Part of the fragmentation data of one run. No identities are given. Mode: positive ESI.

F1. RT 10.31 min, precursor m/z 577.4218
up to 8%: 575.462, 340.186, 339.184, 323.186, 322.176, 196.075. 8 to 33%: 321.171. over 33%: 577.421.

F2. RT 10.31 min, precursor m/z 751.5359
up to 8%: 749.538, 748.570, 498.309, 496.292, 495.293, 475.319, 428.364, 355.178, 313.264, 311.251, 239.221, 184.051. 8 to 33%: 497.305. over 33%: 751.536.

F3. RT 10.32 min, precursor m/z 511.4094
up to 8%: 509.579, 509.299, 509.251, 423.239, 411.190, 373.197, 356.382, 351.165, 339.176, 338.163, 323.162, 310.297, 299.297, 293.161, 281.120, 279.139, 267.066, 257.259, 256.071, 255.243, 253.246, 251.115, 223.075, 209.057, 195.082, 137.068, 137.034, 123.049, 119.057. 8 to 33%: 509.390, 508.581, 283.249, 282.268, 256.248, 254.232. over 33%: 511.409.

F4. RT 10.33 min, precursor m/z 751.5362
up to 8%: 749.584, 749.535, 748.551, 709.518, 531.422, 499.313, 498.307, 496.296, 495.289, 475.321, 437.191, 430.380, 429.367, 392.288, 384.359, 361.262, 355.183, 347.215, 341.195, 337.151, 321.303, 313.263, 311.252, 243.067, 239.222, 203.033, 187.127, 184.049, 181.062, 177.138, 163.985, 145.022, 135.091, 109.073. 8 to 33%: 497.305. over 33%: 751.537.

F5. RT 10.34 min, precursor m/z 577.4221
up to 8%: 575.404, 575.289, 574.454, 519.301, 487.329, 437.180, 407.211, 340.187, 339.184, 335.204, 325.202, 323.185, 322.174, 295.137, 293.127, 267.253, 251.112, 239.074, 223.076, 219.112, 213.098, 196.074, 195.078, 179.086, 175.127, 163.089, 163.048, 135.091, 131.041, 123.056, 123.015, 121.078, 91.022. 8 to 33%: 575.462, 321.172. over 33%: 577.421.

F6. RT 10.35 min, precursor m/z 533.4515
up to 8%: 531.662, 513.372, 473.317, 445.228, 421.226, 408.804, 407.308, 405.325, 381.786, 363.163, 349.156, 347.247, 319.140, 309.121, 282.265, 276.253, 262.238, 247.076, 235.078, 223.048, 193.063, 191.085, 181.060, 161.107, 149.071, 135.054, 133.074, 123.053, 113.069, 96.056, 93.037. 8 to 33%: 531.374, 530.423. over 33%: 533.451, 531.482, 531.434.

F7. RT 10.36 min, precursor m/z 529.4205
up to 8%: 527.408, 527.348, 527.241, 526.423, 526.276, 471.256, 443.343, 417.327, 416.326, 407.305, 405.328, 403.312, 354.195, 307.174, 295.110, 283.101, 281.030, 276.253, 273.169, 271.154, 255.104, 249.095, 233.097, 210.066, 209.058, 199.076, 197.058, 191.082, 184.866, 181.059, 147.089, 137.032, 133.074, 123.014, 121.073. over 33%: 529.421.

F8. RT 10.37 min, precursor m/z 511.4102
up to 8%: 509.580, 509.397, 509.304, 508.289, 508.248, 453.204, 449.280, 357.385, 356.379, 339.138, 319.172, 281.282, 281.141, 279.149, 277.124, 269.128, 267.106, 265.088, 255.101, 254.230, 251.109, 237.090, 235.117, 235.074, 223.072, 221.096, 209.060, 181.063, 123.013, 84.994. 8 to 33%: 509.261, 508.578, 283.250, 282.264, 256.249. over 33%: 511.409.

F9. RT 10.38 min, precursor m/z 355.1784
up to 8%: 311.177, 243.129, 235.112, 197.056, 163.051, 155.086. 8 to 33%: 353.159, 295.135, 209.058, 181.061. over 33%: 355.177.

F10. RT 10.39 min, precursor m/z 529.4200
up to 8%: 527.405, 527.331, 527.276, 501.422, 468.291, 417.322, 416.322, 402.297, 335.134, 311.133, 296.147, 283.249, 273.170, 271.152, 267.110, 253.124, 252.117, 237.093, 223.078, 212.147, 209.062, 197.059, 195.082, 181.064, 179.044, 173.110, 139.084, 138.036, 124.993, 123.051, 123.013, 74.061. over 33%: 529.421.

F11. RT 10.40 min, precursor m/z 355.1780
up to 8%: 265.128, 223.070, 182.066, 181.062, 175.089, 124.995, 121.034. 8 to 33%: 353.193, 353.147, 295.135, 209.058. over 33%: 355.178.

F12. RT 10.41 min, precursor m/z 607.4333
up to 8%: 605.429, 605.302, 604.499, 604.408, 531.462, 369.197, 355.216, 353.195, 352.389, 352.186, 339.171, 323.182, 319.212, 319.173, 310.306, 309.120, 296.316, 251.162, 225.145, 223.116, 221.066, 199.094, 195.079, 181.064, 177.068, 175.055, 171.096, 165.069, 163.089, 147.091, 135.092, 135.053, 121.071, 119.057. 8 to 33%: 351.185. over 33%: 607.433.

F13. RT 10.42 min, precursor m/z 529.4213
up to 8%: 527.403, 527.354, 527.282, 527.239, 453.194, 453.076, 411.164, 294.268, 283.241, 281.091, 276.258, 273.176, 271.152, 268.110, 267.109, 265.121, 253.085, 251.107, 237.096, 235.081, 223.084, 221.132, 209.061, 197.057, 195.080, 183.045, 181.063, 147.093, 123.088, 123.062, 123.013, 107.055, 97.035. over 33%: 529.420.

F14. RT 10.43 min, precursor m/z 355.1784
up to 8%: 353.312, 265.126, 263.113, 235.113, 223.077, 198.126, 196.133, 181.061, 179.078, 163.051, 137.030, 123.059. 8 to 33%: 353.156. over 33%: 355.179.

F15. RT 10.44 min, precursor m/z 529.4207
up to 8%: 527.445, 527.405, 527.354, 527.278, 527.240, 526.467, 514.364, 501.430, 377.294, 340.150, 339.132, 309.123, 302.201, 293.160, 281.126, 276.255, 273.170, 256.252, 243.074, 205.102, 197.101, 197.058, 190.882, 181.059, 179.049, 164.056, 149.030, 145.078, 135.089, 135.049, 123.053, 123.014, 121.070, 119.057, 107.018. over 33%: 529.420.

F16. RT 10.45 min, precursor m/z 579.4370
up to 8%: 577.478, 577.309, 576.497, 576.425, 523.414, 477.226, 423.227, 351.165, 339.186, 338.171, 327.217, 327.183, 325.202, 324.193, 322.179, 321.166, 311.137, 308.147, 307.183, 291.137, 262.233, 237.094, 217.104, 193.067, 187.130, 165.068, 159.092, 153.069, 149.107, 147.094, 145.072, 124.023, 121.074. 8 to 33%: 577.420, 323.188. over 33%: 579.437.

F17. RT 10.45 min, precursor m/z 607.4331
up to 8%: 605.359, 605.304, 604.494, 604.458, 604.399, 355.216, 355.179, 354.209, 354.180, 353.194, 352.384, 352.187, 325.205, 324.194, 321.178, 296.321, 251.164, 235.121, 221.059, 209.058, 203.086, 193.106, 187.131, 177.069, 165.066, 163.053, 157.079, 145.075, 133.071, 123.013, 119.057, 107.054. 8 to 33%: 605.433, 351.186, 323.189. over 33%: 607.434.

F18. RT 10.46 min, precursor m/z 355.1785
up to 8%: 353.163. over 33%: 355.178.

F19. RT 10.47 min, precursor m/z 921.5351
up to 8%: 628.224, 593.197, 586.214, 585.211, 584.213, 582.204. 8 to 33%: 921.536, 646.232, 642.224, 627.219, 626.225, 583.209. over 33%: 645.232, 644.234, 643.231, 625.221.

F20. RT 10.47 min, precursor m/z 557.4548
8 to 33%: 539.517, 513.432, 266.274, 199.128, 183.096, 175.089, 171.094, 169.078, 135.091, 135.054, 119.057, 109.071, 109.033. over 33%: 557.452, 555.434, 538.516, 284.282, 283.192, 265.182, 225.145, 223.130, 211.128, 209.115, 197.112, 187.127, 161.110, 161.073, 159.092, 157.079, 147.092, 145.074, 133.073, 131.059, 121.073, 107.054, 95.053.

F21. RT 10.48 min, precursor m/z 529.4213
up to 8%: 527.367, 527.284, 490.468, 443.361, 430.333, 404.346, 373.259, 283.247, 281.116, 276.258, 275.182, 237.092, 223.081, 201.113, 191.120, 177.070, 163.047, 159.095, 147.092, 69.032. 8 to 33%: 527.407, 429.326. over 33%: 529.418.

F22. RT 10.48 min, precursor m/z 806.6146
up to 8%: 804.607, 803.610, 184.053. over 33%: 806.616.

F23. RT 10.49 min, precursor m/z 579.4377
up to 8%: 576.411, 340.192, 339.183, 325.204, 323.188, 322.175, 321.171, 163.052, 137.106. 8 to 33%: 579.434. over 33%: 577.421.

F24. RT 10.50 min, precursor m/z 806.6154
up to 8%: 804.627, 803.613, 496.323, 376.314, 184.051. over 33%: 806.615.

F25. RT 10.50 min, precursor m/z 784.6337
up to 8%: 767.623, 606.572, 589.575, 574.557, 425.377, 406.359, 394.361, 366.328, 329.312, 278.261, 260.232, 247.226, 147.090, 96.049. 8 to 33%: 766.621, 605.569, 604.566, 588.568, 587.559, 424.372, 328.309, 294.267, 277.257, 259.227. over 33%: 586.556, 276.255.

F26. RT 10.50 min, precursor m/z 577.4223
up to 8%: 575.463, 575.406, 340.185, 339.184, 325.202, 323.181, 322.174, 321.171, 243.121, 229.106, 203.086, 189.069, 175.052, 173.072, 163.051, 149.036, 137.105, 135.051, 95.053, 81.035. over 33%: 577.422.

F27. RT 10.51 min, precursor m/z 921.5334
up to 8%: 919.708, 919.622, 918.681, 918.578, 647.237, 628.224, 611.213, 608.249, 595.182, 594.196, 593.197, 586.204, 585.207, 584.213, 582.206, 581.231, 577.415, 367.164. 8 to 33%: 646.229, 642.222, 627.216, 626.223, 583.210. over 33%: 921.534, 645.233, 644.233, 643.233, 625.222.

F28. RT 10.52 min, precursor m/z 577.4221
up to 8%: 575.462, 575.409, 574.449, 340.188, 339.184, 325.204, 323.184, 322.175, 321.171, 243.124, 217.103, 215.127, 197.111, 185.110, 183.097, 173.072, 164.055, 163.052, 157.077, 151.051, 149.034, 145.075, 137.105, 135.055, 123.015, 121.072, 119.056, 109.070, 95.053, 81.035. over 33%: 577.421.

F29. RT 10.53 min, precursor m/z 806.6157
up to 8%: 804.610, 803.610, 802.607, 739.573, 738.576, 184.054. over 33%: 806.615.

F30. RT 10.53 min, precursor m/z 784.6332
up to 8%: 784.628, 781.656, 768.629, 767.632, 574.547, 456.327, 425.378, 406.359, 394.360, 375.242, 366.326, 329.313, 278.260, 264.255, 260.234, 247.225, 184.050, 161.111, 147.090, 133.074, 121.072, 119.058, 109.069, 69.032. 8 to 33%: 766.619, 605.569, 604.566, 588.571, 587.560, 586.554, 424.372, 328.311, 294.267, 277.258, 259.226. over 33%: 276.255.

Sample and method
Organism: Lobophytum sp.
MS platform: maXis
Material: soft coral extract
Dataset: Soft Coral Lobophytum in Sabang Island 2020
